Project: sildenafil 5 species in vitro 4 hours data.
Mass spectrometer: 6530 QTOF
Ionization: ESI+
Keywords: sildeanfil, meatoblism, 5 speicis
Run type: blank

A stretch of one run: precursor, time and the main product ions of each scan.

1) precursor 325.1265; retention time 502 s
(116.929,56%)
(116.992,47%)
(117.027,14%)
(133.047,19%)
(146.934,11%)
(165.069,26%)
(176.884,25%)
(176.918,24%)
(184.888,28%)
(202.912,100%)
(204.873,27%)
(220.932,13%)
(223.031,12%)
(278.906,23%)

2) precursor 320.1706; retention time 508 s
(100.045,69%)
(106.987,24%)
(150.994,22%)
(156.070,25%)
(180.977,31%)
(184.899,26%)
(198.927,16%)
(202.909,100%)
(202.954,18%)
(213.862,37%)
(214.856,34%)
(220.924,54%)
(247.103,17%)
(310.048,15%)

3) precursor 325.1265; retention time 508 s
(105.098,13%)
(107.969,10%)
(116.971,98%)
(132.897,38%)
(134.875,17%)
(138.990,18%)
(181.869,25%)
(186.914,28%)
(195.117,13%)
(202.911,72%)
(204.917,49%)
(213.889,21%)
(214.856,26%)
(220.913,100%)

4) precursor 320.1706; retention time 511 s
(100.046,73%)
(105.070,28%)
(112.916,100%)
(128.946,29%)
(152.897,28%)
(168.908,44%)
(184.925,31%)
(194.002,36%)
(200.073,26%)
(200.924,37%)
(202.912,57%)
(214.855,48%)
(218.846,40%)
(220.921,97%)

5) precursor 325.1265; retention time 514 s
(107.963,51%)
(121.099,12%)
(147.084,9%)
(149.026,19%)
(153.052,37%)
(184.892,49%)
(187.867,12%)
(194.106,27%)
(204.929,19%)
(216.915,13%)
(217.961,9%)
(220.916,100%)
(223.125,28%)
(232.863,30%)

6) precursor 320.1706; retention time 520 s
(100.050,74%)
(136.926,21%)
(144.922,19%)
(151.893,27%)
(154.078,29%)
(160.872,27%)
(166.072,45%)
(180.937,10%)
(197.866,15%)
(202.912,100%)
(202.966,11%)
(224.872,19%)
(228.120,17%)
(262.873,11%)

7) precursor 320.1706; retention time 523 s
(100.046,35%)
(134.055,9%)
(135.055,9%)
(135.111,15%)
(140.954,10%)
(144.916,47%)
(154.869,31%)
(159.077,34%)
(160.947,13%)
(170.079,37%)
(184.911,18%)
(202.903,100%)
(220.028,21%)
(220.916,25%)

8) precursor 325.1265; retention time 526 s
(105.062,8%)
(105.893,10%)
(138.963,27%)
(162.061,26%)
(182.989,28%)
(184.891,34%)
(186.926,10%)
(202.906,100%)
(204.804,42%)
(214.852,27%)
(214.895,9%)
(220.917,81%)
(238.861,30%)
(264.872,30%)

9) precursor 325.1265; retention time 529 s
(103.978,20%)
(103.998,12%)
(124.113,43%)
(127.068,25%)
(138.958,11%)
(160.933,11%)
(172.863,23%)
(175.049,37%)
(176.882,15%)
(192.880,34%)
(193.075,15%)
(200.911,28%)
(202.905,100%)
(220.922,82%)

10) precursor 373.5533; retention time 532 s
(108.047,49%)
(119.033,25%)
(123.054,14%)
(133.054,10%)
(134.059,9%)
(136.062,100%)
(137.070,16%)
(150.066,18%)
(160.069,16%)
(223.068,10%)
(262.879,11%)
(276.822,16%)
(280.886,10%)
(284.027,17%)

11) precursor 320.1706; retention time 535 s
(101.067,8%)
(120.950,9%)
(121.891,14%)
(125.061,27%)
(151.956,15%)
(172.067,20%)
(180.906,14%)
(202.913,100%)
(204.981,6%)
(220.925,14%)
(220.960,6%)
(251.115,8%)
(256.829,19%)
(272.314,6%)

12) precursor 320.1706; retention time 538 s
(100.046,30%)
(122.945,19%)
(123.051,13%)
(125.058,50%)
(134.888,7%)
(136.927,7%)
(140.915,36%)
(145.103,18%)
(150.024,13%)
(152.911,8%)
(184.904,6%)
(186.912,22%)
(202.911,100%)
(220.931,26%)

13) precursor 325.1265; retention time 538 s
(141.007,15%)
(163.038,23%)
(173.027,18%)
(176.885,25%)
(187.867,14%)
(188.136,28%)
(195.895,28%)
(200.917,15%)
(202.911,100%)
(212.864,10%)
(220.876,8%)
(220.921,10%)
(232.866,30%)
(280.890,17%)

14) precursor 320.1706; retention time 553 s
(100.047,100%)
(119.062,21%)
(125.061,15%)
(127.022,58%)
(143.021,15%)
(163.838,12%)
(168.901,42%)
(184.903,29%)
(202.899,45%)
(202.990,9%)
(213.837,12%)
(215.094,18%)
(216.032,34%)
(246.860,9%)

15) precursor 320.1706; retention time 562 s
(100.048,93%)
(101.049,100%)
(122.940,9%)
(125.051,19%)
(138.978,16%)
(140.958,11%)
(144.915,20%)
(150.902,18%)
(159.897,19%)
(160.911,12%)
(196.864,23%)
(202.906,96%)
(231.862,30%)
(234.176,10%)

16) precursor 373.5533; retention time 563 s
(108.044,12%)
(119.036,25%)
(120.084,8%)
(122.061,7%)
(130.063,9%)
(136.062,100%)
(152.073,6%)
(204.066,6%)
(214.862,6%)
(235.126,11%)
(256.023,6%)
(278.900,7%)
(280.879,6%)
(281.875,7%)

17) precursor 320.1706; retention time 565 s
(100.046,34%)
(100.980,9%)
(111.889,7%)
(112.965,19%)
(121.023,11%)
(163.957,4%)
(184.898,15%)
(202.906,100%)
(214.865,17%)
(220.920,37%)
(222.074,24%)
(294.284,4%)
(304.854,5%)

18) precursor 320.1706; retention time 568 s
(100.047,100%)
(103.876,27%)
(109.102,21%)
(118.036,33%)
(125.070,37%)
(144.921,26%)
(152.903,17%)
(184.892,49%)
(198.930,45%)
(202.907,72%)
(214.853,56%)
(216.077,17%)
(220.919,18%)
(256.835,25%)

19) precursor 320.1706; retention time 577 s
(100.047,64%)
(101.048,34%)
(103.955,25%)
(116.925,73%)
(116.966,16%)
(126.874,36%)
(133.028,53%)
(144.055,26%)
(164.829,18%)
(183.919,32%)
(184.903,42%)
(186.913,21%)
(201.112,27%)
(202.908,100%)

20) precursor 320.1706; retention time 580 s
(100.049,30%)
(101.047,19%)
(105.068,37%)
(112.985,31%)
(117.071,18%)
(120.953,21%)
(125.059,23%)
(127.060,21%)
(136.926,13%)
(184.897,35%)
(197.855,14%)
(202.911,29%)
(220.920,100%)
(256.819,39%)

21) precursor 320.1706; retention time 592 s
(100.042,20%)
(101.046,16%)
(107.900,29%)
(122.085,24%)
(125.059,38%)
(136.934,12%)
(152.906,25%)
(159.900,27%)
(161.063,16%)
(171.070,42%)
(184.897,35%)
(186.913,31%)
(198.917,14%)
(202.910,100%)

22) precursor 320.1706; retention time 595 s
(100.046,100%)
(100.134,9%)
(100.926,9%)
(102.989,14%)
(105.074,9%)
(125.066,12%)
(130.942,9%)
(145.028,41%)
(153.906,8%)
(160.943,20%)
(171.066,22%)
(202.918,64%)
(220.916,45%)
(262.895,7%)

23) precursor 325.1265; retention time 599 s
(100.962,18%)
(186.904,7%)
(186.938,4%)
(192.860,46%)
(202.906,100%)
(202.974,5%)
(202.998,5%)
(214.854,19%)
(218.207,4%)
(220.914,71%)
(257.220,6%)
(258.777,11%)
(262.869,17%)
(262.919,5%)

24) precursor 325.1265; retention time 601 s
(113.958,23%)
(122.975,22%)
(136.918,24%)
(145.102,100%)
(147.901,11%)
(148.907,30%)
(154.972,26%)
(162.937,35%)
(178.892,9%)
(184.893,15%)
(200.925,35%)
(202.905,39%)
(214.864,36%)
(220.919,72%)

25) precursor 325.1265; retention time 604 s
(100.976,14%)
(114.950,17%)
(136.928,26%)
(144.028,25%)
(146.917,12%)
(195.963,16%)
(202.907,100%)
(206.832,14%)
(206.903,32%)
(214.839,17%)
(220.923,29%)
(246.866,13%)
(281.890,16%)
(291.823,15%)

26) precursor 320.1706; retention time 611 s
(100.047,100%)
(113.054,20%)
(113.083,12%)
(114.873,21%)
(114.894,18%)
(130.867,14%)
(158.970,34%)
(176.908,20%)
(203.128,23%)
(204.987,23%)
(214.860,14%)
(215.865,16%)
(249.874,13%)
(262.874,20%)

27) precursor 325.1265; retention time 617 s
(105.073,14%)
(143.105,7%)
(158.874,20%)
(172.083,26%)
(182.954,43%)
(187.868,36%)
(202.908,100%)
(203.203,19%)
(206.022,25%)
(207.970,7%)
(214.853,92%)
(222.874,9%)
(244.863,27%)
(276.698,7%)

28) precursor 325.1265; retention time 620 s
(128.066,21%)
(129.062,11%)
(144.885,32%)
(168.910,19%)
(174.872,12%)
(184.113,22%)
(184.865,17%)
(202.911,100%)
(210.875,41%)
(211.876,11%)
(214.856,24%)
(220.930,11%)
(232.873,18%)
(285.063,15%)

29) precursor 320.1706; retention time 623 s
(100.046,48%)
(104.009,40%)
(114.912,18%)
(131.098,12%)
(137.950,10%)
(138.026,51%)
(140.953,12%)
(142.934,11%)
(180.933,28%)
(181.002,8%)
(196.083,15%)
(202.907,100%)
(220.922,12%)
(261.041,44%)

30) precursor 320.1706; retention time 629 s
(100.045,69%)
(111.004,17%)
(128.051,36%)
(142.941,16%)
(146.903,14%)
(159.893,17%)
(184.894,25%)
(186.878,39%)
(188.103,24%)
(197.964,8%)
(198.890,33%)
(202.905,100%)
(254.939,10%)
(257.230,8%)

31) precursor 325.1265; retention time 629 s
(102.972,28%)
(110.975,10%)
(134.915,11%)
(135.101,51%)
(152.906,100%)
(200.931,8%)
(202.909,99%)
(220.915,17%)
(222.916,18%)
(228.870,18%)
(244.854,8%)
(244.887,13%)
(246.871,27%)
(263.789,6%)

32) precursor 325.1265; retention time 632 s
(120.958,43%)
(132.961,19%)
(156.884,24%)
(163.132,12%)
(164.117,15%)
(166.924,37%)
(176.888,25%)
(189.849,20%)
(201.918,34%)
(202.909,100%)
(207.890,31%)
(220.943,38%)
(222.916,14%)
(246.870,15%)

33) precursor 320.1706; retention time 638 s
(100.048,26%)
(101.053,23%)
(120.951,54%)
(125.062,23%)
(128.064,19%)
(140.949,41%)
(151.997,15%)
(165.898,19%)
(180.924,21%)
(184.914,47%)
(190.139,24%)
(190.170,14%)
(202.906,100%)
(220.920,35%)

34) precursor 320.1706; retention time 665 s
(100.045,100%)
(101.047,50%)
(102.105,12%)
(105.069,14%)
(120.076,13%)
(125.059,72%)
(127.078,46%)
(144.941,11%)
(184.898,17%)
(189.929,31%)
(202.905,18%)
(214.863,15%)
(215.879,12%)
(262.886,45%)

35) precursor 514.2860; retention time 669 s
(100.938,7%)
(101.069,12%)
(117.053,100%)
(124.071,19%)
(133.083,8%)
(139.005,65%)
(179.071,6%)
(287.052,21%)
(313.138,14%)
(354.765,14%)
(368.768,7%)
(376.773,8%)
(402.797,12%)
(505.808,14%)

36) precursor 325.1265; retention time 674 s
(119.090,15%)
(132.895,30%)
(163.916,20%)
(176.892,11%)
(190.010,19%)
(202.906,100%)
(204.903,9%)
(219.957,9%)
(220.911,16%)
(232.860,20%)
(232.915,7%)
(262.900,8%)
(264.885,21%)
(291.818,18%)

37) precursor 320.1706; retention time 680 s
(100.048,100%)
(101.041,25%)
(125.935,25%)
(128.943,28%)
(131.084,27%)
(138.088,23%)
(140.914,11%)
(144.915,14%)
(152.066,27%)
(168.084,44%)
(178.975,12%)
(202.904,21%)
(220.911,15%)
(220.956,8%)

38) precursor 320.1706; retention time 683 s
(100.044,29%)
(100.071,15%)
(101.048,30%)
(131.003,16%)
(132.862,11%)
(143.086,21%)
(159.010,27%)
(160.090,21%)
(202.911,100%)
(214.845,50%)
(220.912,42%)
(255.226,12%)
(256.818,31%)
(281.126,16%)

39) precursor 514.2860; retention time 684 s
(100.046,100%)
(100.090,12%)
(224.838,10%)
(247.211,6%)
(297.829,9%)
(311.836,20%)
(336.804,7%)
(378.730,23%)
(408.738,14%)
(434.240,43%)
(434.314,17%)
(454.382,5%)
(463.857,5%)
(485.594,4%)

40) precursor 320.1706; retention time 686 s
(100.046,63%)
(105.070,34%)
(120.993,15%)
(123.079,24%)
(140.955,48%)
(160.911,21%)
(171.068,26%)
(182.907,17%)
(202.911,100%)
(215.831,14%)
(220.912,19%)
(232.868,23%)
(234.935,13%)
(272.070,24%)

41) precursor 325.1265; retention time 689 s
(102.017,27%)
(109.062,11%)
(172.872,45%)
(178.891,13%)
(187.884,22%)
(190.991,69%)
(200.940,14%)
(202.910,100%)
(204.005,20%)
(215.872,24%)
(220.917,33%)
(230.876,39%)
(232.871,14%)
(248.875,20%)

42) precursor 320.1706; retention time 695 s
(100.045,43%)
(107.896,16%)
(155.800,5%)
(173.141,14%)
(177.224,5%)
(183.907,22%)
(186.958,6%)
(196.152,5%)
(202.908,100%)
(230.145,5%)
(256.145,5%)
(256.202,6%)
(314.332,6%)
(315.785,5%)

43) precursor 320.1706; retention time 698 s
(100.045,41%)
(101.047,14%)
(114.036,18%)
(121.077,26%)
(125.054,100%)
(184.894,53%)
(185.138,27%)
(191.871,50%)
(199.929,38%)
(202.894,26%)
(220.911,41%)
(224.866,20%)
(230.875,35%)
(269.989,11%)

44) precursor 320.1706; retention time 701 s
(100.049,13%)
(101.049,50%)
(101.981,6%)
(102.034,6%)
(126.963,18%)
(140.952,27%)
(141.964,8%)
(171.852,7%)
(179.953,18%)
(180.918,6%)
(198.938,12%)
(202.912,100%)
(204.187,8%)
(220.917,9%)

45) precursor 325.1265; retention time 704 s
(102.976,18%)
(105.069,30%)
(118.036,8%)
(148.920,18%)
(165.092,100%)
(178.951,29%)
(185.896,10%)
(191.906,14%)
(202.900,84%)
(212.133,12%)
(220.921,21%)
(234.859,11%)
(262.864,31%)
(278.244,8%)

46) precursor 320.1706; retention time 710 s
(100.047,100%)
(102.863,4%)
(102.940,7%)
(125.051,9%)
(136.880,22%)
(155.009,9%)
(159.901,11%)
(168.080,8%)
(168.126,4%)
(170.030,3%)
(180.988,9%)
(202.899,13%)
(203.234,3%)
(256.844,3%)

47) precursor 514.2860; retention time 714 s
(100.046,100%)
(117.052,52%)
(132.093,100%)
(255.119,17%)
(278.801,46%)
(296.152,67%)
(318.781,17%)
(333.794,19%)
(341.867,56%)
(343.426,74%)
(385.765,43%)
(398.763,65%)
(412.766,23%)
(471.129,16%)

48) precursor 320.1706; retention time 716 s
(100.047,100%)
(113.912,24%)
(113.972,16%)
(125.062,3%)
(171.064,25%)
(188.096,3%)
(201.970,3%)
(202.894,4%)
(220.914,4%)
(232.088,27%)
(235.983,4%)
(262.972,3%)
(278.913,4%)
(298.938,4%)

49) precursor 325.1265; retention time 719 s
(125.097,35%)
(134.957,10%)
(168.909,16%)
(176.938,5%)
(184.886,100%)
(184.951,11%)
(185.054,7%)
(202.906,25%)
(218.893,8%)
(222.056,6%)
(234.933,31%)
(265.316,7%)
(286.787,9%)
(286.819,8%)

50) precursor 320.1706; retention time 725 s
(100.046,100%)
(118.071,17%)
(118.974,25%)
(119.022,5%)
(134.891,13%)
(136.093,21%)
(136.155,6%)
(143.034,12%)
(151.050,10%)
(153.905,8%)
(182.936,15%)
(202.911,64%)
(202.989,11%)
(262.908,7%)

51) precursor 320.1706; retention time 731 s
(100.048,64%)
(106.067,53%)
(109.054,8%)
(122.941,17%)
(137.045,8%)
(140.955,23%)
(159.896,8%)
(160.958,9%)
(177.076,25%)
(182.908,18%)
(188.909,17%)
(202.907,100%)
(214.876,15%)
(268.835,11%)

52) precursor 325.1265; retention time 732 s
(110.097,22%)
(117.008,21%)
(131.082,43%)
(132.919,22%)
(140.909,8%)
(147.991,9%)
(164.927,21%)
(172.856,11%)
(176.887,18%)
(194.896,12%)
(202.906,100%)
(220.921,15%)
(222.929,5%)
(262.882,25%)

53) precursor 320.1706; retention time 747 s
(100.046,100%)
(100.097,18%)
(107.083,95%)
(108.078,39%)
(118.916,9%)
(118.946,8%)
(120.957,44%)
(125.052,20%)
(128.952,34%)
(140.954,46%)
(168.074,8%)
(186.065,28%)
(202.914,66%)
(220.922,32%)

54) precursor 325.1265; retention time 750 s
(105.065,31%)
(116.988,48%)
(127.874,57%)
(140.072,26%)
(152.901,40%)
(157.105,25%)
(181.172,22%)
(182.915,59%)
(186.912,17%)
(198.988,16%)
(202.905,60%)
(202.932,39%)
(220.919,100%)
(262.892,23%)

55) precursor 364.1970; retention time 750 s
(112.039,33%)
(112.068,15%)
(122.053,19%)
(128.894,30%)
(136.057,51%)
(196.083,15%)
(196.118,18%)
(197.844,17%)
(213.874,100%)
(214.857,30%)
(215.856,13%)
(232.879,33%)
(252.139,15%)
(256.818,24%)

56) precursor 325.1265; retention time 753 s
(100.927,29%)
(126.970,10%)
(134.887,8%)
(152.913,19%)
(160.893,37%)
(192.886,23%)
(200.918,8%)
(200.964,9%)
(202.912,100%)
(202.947,100%)
(220.917,23%)
(222.876,26%)
(258.075,29%)
(262.871,10%)

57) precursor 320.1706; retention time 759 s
(100.050,100%)
(112.897,34%)
(116.974,20%)
(118.841,22%)
(127.072,47%)
(140.908,91%)
(153.898,72%)
(171.073,47%)
(172.071,42%)
(184.903,55%)
(202.900,74%)
(220.922,65%)
(256.822,42%)
(286.786,29%)

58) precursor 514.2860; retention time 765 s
(100.049,26%)
(100.072,17%)
(113.102,56%)
(117.053,65%)
(139.091,100%)
(154.092,18%)
(154.133,19%)
(262.855,27%)
(262.899,15%)
(306.925,55%)
(332.826,30%)
(364.793,17%)
(444.813,13%)
(497.254,16%)

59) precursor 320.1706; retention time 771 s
(100.044,100%)
(122.946,43%)
(123.054,22%)
(125.062,34%)
(137.098,27%)
(138.887,70%)
(138.960,81%)
(139.027,28%)
(140.946,23%)
(151.918,45%)
(152.946,31%)
(186.911,18%)
(202.906,92%)
(218.024,34%)

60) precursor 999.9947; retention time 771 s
(185.161,8%)
(311.678,12%)
(362.321,4%)
(586.228,11%)
(664.873,5%)
(771.691,100%)
(771.850,15%)
(772.034,8%)
(814.005,8%)
(842.598,9%)
(842.746,6%)
(861.227,28%)
(869.697,23%)
(960.801,12%)

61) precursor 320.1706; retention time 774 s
(100.047,100%)
(100.923,19%)
(120.951,18%)
(122.034,12%)
(134.055,10%)
(140.955,45%)
(144.918,35%)
(150.904,15%)
(159.114,17%)
(200.917,9%)
(202.905,11%)
(214.860,9%)
(220.918,14%)
(224.880,11%)

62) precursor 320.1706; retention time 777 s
(100.045,100%)
(110.151,7%)
(112.048,10%)
(123.059,19%)
(123.098,7%)
(128.871,11%)
(144.911,16%)
(148.909,7%)
(158.027,10%)
(160.857,9%)
(168.919,9%)
(171.069,9%)
(184.887,17%)
(202.910,25%)

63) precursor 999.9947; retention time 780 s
(184.073,5%)
(197.162,15%)
(225.048,5%)
(392.458,100%)
(392.695,11%)
(392.859,5%)
(526.586,19%)
(559.515,5%)
(692.832,5%)
(817.303,5%)
(925.987,4%)
(935.395,99%)
(935.573,5%)
(935.826,8%)

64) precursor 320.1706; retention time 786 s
(100.046,100%)
(100.102,4%)
(111.044,6%)
(127.930,6%)
(128.011,15%)
(136.920,18%)
(152.902,21%)
(159.894,6%)
(160.922,4%)
(197.862,14%)
(198.938,10%)
(202.909,55%)
(203.249,3%)
(246.123,4%)

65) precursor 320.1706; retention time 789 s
(100.051,74%)
(101.043,28%)
(108.048,13%)
(140.956,31%)
(144.915,15%)
(145.100,14%)
(152.906,16%)
(158.874,12%)
(198.924,10%)
(202.903,100%)
(214.865,29%)
(232.917,48%)
(238.866,30%)
(262.165,19%)

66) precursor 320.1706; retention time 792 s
(100.045,100%)
(125.060,10%)
(127.042,14%)
(138.065,12%)
(152.927,7%)
(161.001,9%)
(162.979,7%)
(171.031,9%)
(173.061,23%)
(184.901,31%)
(184.997,18%)
(202.905,21%)
(231.860,9%)
(291.813,12%)

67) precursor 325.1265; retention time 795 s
(118.094,28%)
(136.931,30%)
(149.983,12%)
(160.953,38%)
(172.858,25%)
(176.893,100%)
(178.878,7%)
(180.944,27%)
(182.933,13%)
(193.888,12%)
(202.908,39%)
(204.897,25%)
(222.863,25%)
(277.109,19%)

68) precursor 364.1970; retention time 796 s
(107.967,11%)
(108.053,13%)
(123.062,20%)
(136.064,29%)
(143.084,11%)
(152.894,23%)
(169.080,28%)
(196.198,21%)
(214.848,13%)
(232.867,100%)
(262.888,37%)
(263.868,16%)
(310.941,20%)
(312.819,13%)

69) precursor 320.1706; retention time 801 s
(100.049,41%)
(125.060,70%)
(136.919,36%)
(141.884,59%)
(146.915,50%)
(152.905,40%)
(157.029,100%)
(161.129,39%)
(188.925,39%)
(202.898,21%)
(216.169,29%)
(225.116,29%)
(233.871,61%)
(256.847,37%)

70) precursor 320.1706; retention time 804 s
(100.050,29%)
(125.065,13%)
(130.010,25%)
(130.957,12%)
(136.082,10%)
(144.079,18%)
(179.989,24%)
(194.866,12%)
(202.912,100%)
(220.919,11%)
(226.884,31%)
(242.894,9%)
(264.797,13%)
(291.089,19%)

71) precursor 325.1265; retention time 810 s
(105.070,12%)
(115.933,39%)
(127.033,72%)
(131.083,55%)
(133.926,20%)
(134.967,57%)
(160.885,54%)
(163.995,11%)
(167.076,29%)
(170.949,49%)
(202.913,100%)
(204.878,46%)
(220.930,29%)
(246.864,25%)

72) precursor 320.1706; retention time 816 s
(100.049,100%)
(102.049,10%)
(106.072,25%)
(111.038,10%)
(125.064,8%)
(135.069,8%)
(140.948,12%)
(162.966,17%)
(180.959,9%)
(202.912,84%)
(202.981,6%)
(215.866,23%)
(242.874,4%)
(260.890,12%)

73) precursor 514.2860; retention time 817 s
(100.046,100%)
(100.122,7%)
(101.045,27%)
(123.037,24%)
(139.018,19%)
(197.097,7%)
(281.193,10%)
(336.831,11%)
(345.268,23%)
(382.058,22%)
(382.116,8%)
(397.822,8%)
(425.803,15%)
(476.318,10%)

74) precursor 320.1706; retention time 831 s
(100.049,53%)
(125.058,28%)
(151.077,2%)
(166.928,28%)
(172.854,8%)
(182.206,2%)
(185.034,3%)
(186.913,18%)
(202.910,100%)
(203.020,3%)
(220.904,6%)
(256.814,4%)
(258.885,2%)
(268.902,2%)

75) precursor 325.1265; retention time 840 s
(105.957,13%)
(118.934,65%)
(138.969,28%)
(142.077,40%)
(149.902,12%)
(150.951,20%)
(161.024,51%)
(162.057,13%)
(177.056,33%)
(192.873,22%)
(202.915,100%)
(202.999,27%)
(220.874,42%)
(220.928,18%)

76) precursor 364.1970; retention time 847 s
(100.047,38%)
(111.866,84%)
(129.866,37%)
(134.891,40%)
(158.870,29%)
(195.037,11%)
(196.112,11%)
(212.877,16%)
(214.856,100%)
(220.921,79%)
(232.085,17%)
(232.108,14%)
(243.901,18%)
(264.925,24%)

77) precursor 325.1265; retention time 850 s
(113.975,23%)
(120.081,22%)
(146.988,38%)
(160.909,23%)
(178.952,45%)
(179.062,37%)
(194.876,7%)
(202.910,100%)
(204.887,28%)
(204.936,7%)
(220.927,9%)
(231.863,23%)
(232.873,19%)
(244.876,11%)

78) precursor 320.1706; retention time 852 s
(100.047,100%)
(101.058,19%)
(108.089,15%)
(108.119,5%)
(125.059,23%)
(128.873,6%)
(132.915,12%)
(137.033,16%)
(148.908,8%)
(180.930,19%)
(182.916,13%)
(198.959,5%)
(220.915,29%)
(220.961,7%)

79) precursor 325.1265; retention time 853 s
(121.146,5%)
(123.119,35%)
(134.962,26%)
(144.910,11%)
(160.955,31%)
(184.921,25%)
(189.921,4%)
(202.907,100%)
(203.079,4%)
(204.902,9%)
(214.854,7%)
(218.012,5%)
(246.866,28%)
(304.065,4%)

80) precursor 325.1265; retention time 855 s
(157.012,6%)
(160.078,66%)
(184.930,10%)
(202.899,100%)
(204.906,46%)
(209.863,33%)
(213.093,64%)
(213.269,6%)
(214.846,28%)
(220.919,54%)
(221.049,6%)
(250.070,14%)
(264.871,20%)
(280.129,12%)

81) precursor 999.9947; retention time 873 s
(174.036,100%)
(228.135,48%)
(236.843,28%)
(296.710,25%)
(346.060,24%)
(513.472,22%)
(544.675,28%)
(556.814,57%)
(649.395,24%)
(812.566,42%)
(812.740,32%)
(872.397,24%)
(919.690,24%)
(934.508,35%)

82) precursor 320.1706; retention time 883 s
(100.048,100%)
(125.054,23%)
(149.060,23%)
(164.907,15%)
(182.932,24%)
(184.895,36%)
(192.943,11%)
(202.914,30%)
(204.075,11%)
(220.919,15%)
(221.210,8%)
(248.789,9%)
(292.865,13%)
(296.146,14%)

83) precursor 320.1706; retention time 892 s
(100.049,100%)
(101.047,60%)
(104.990,17%)
(113.008,24%)
(114.952,12%)
(114.985,7%)
(131.029,16%)
(141.075,13%)
(149.106,15%)
(159.115,7%)
(200.924,14%)
(230.877,7%)
(240.824,11%)
(245.147,7%)

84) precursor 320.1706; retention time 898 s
(100.050,100%)
(100.089,9%)
(103.118,14%)
(119.092,35%)
(120.956,21%)
(125.058,36%)
(125.090,11%)
(140.953,18%)
(154.869,20%)
(155.064,9%)
(171.999,62%)
(202.908,77%)
(203.209,7%)
(270.060,14%)

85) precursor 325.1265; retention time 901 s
(126.982,29%)
(138.012,15%)
(147.033,26%)
(170.909,25%)
(174.070,59%)
(182.923,27%)
(194.883,28%)
(202.910,100%)
(204.018,25%)
(214.856,33%)
(220.917,34%)
(222.174,10%)
(246.877,29%)
(272.897,8%)

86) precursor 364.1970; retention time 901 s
(100.045,71%)
(100.073,22%)
(101.056,13%)
(102.949,34%)
(110.067,55%)
(110.097,13%)
(169.121,15%)
(214.821,65%)
(215.860,18%)
(232.875,100%)
(246.890,19%)
(249.817,34%)
(252.946,11%)
(286.858,24%)

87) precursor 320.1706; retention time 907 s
(100.046,100%)
(109.100,19%)
(113.939,46%)
(125.056,20%)
(136.930,20%)
(139.886,17%)
(142.081,35%)
(143.035,24%)
(152.899,17%)
(186.906,28%)
(202.907,29%)
(209.055,16%)
(220.912,44%)
(254.840,25%)

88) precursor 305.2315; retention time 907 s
(118.035,100%)
(126.983,46%)
(127.028,14%)
(146.034,70%)
(146.942,20%)
(146.967,12%)
(161.065,57%)
(173.057,23%)
(174.880,15%)
(178.874,44%)
(202.034,45%)
(202.918,12%)
(211.851,17%)
(217.048,83%)

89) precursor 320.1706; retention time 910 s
(100.047,100%)
(101.044,60%)
(107.086,9%)
(119.050,11%)
(125.112,11%)
(130.862,18%)
(140.960,23%)
(156.916,11%)
(170.970,14%)
(181.864,11%)
(195.869,13%)
(204.084,15%)
(216.994,23%)
(220.983,13%)

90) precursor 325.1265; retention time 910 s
(121.881,28%)
(128.869,93%)
(133.052,12%)
(136.047,19%)
(138.938,16%)
(166.062,12%)
(176.890,12%)
(184.899,70%)
(184.933,16%)
(196.112,100%)
(202.908,50%)
(214.860,30%)
(220.921,32%)
(225.880,11%)

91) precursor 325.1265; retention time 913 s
(100.994,12%)
(121.066,53%)
(133.097,41%)
(136.877,21%)
(151.064,51%)
(154.897,38%)
(170.871,28%)
(184.891,18%)
(196.897,36%)
(202.907,100%)
(208.114,79%)
(220.884,17%)
(220.918,31%)
(238.109,26%)
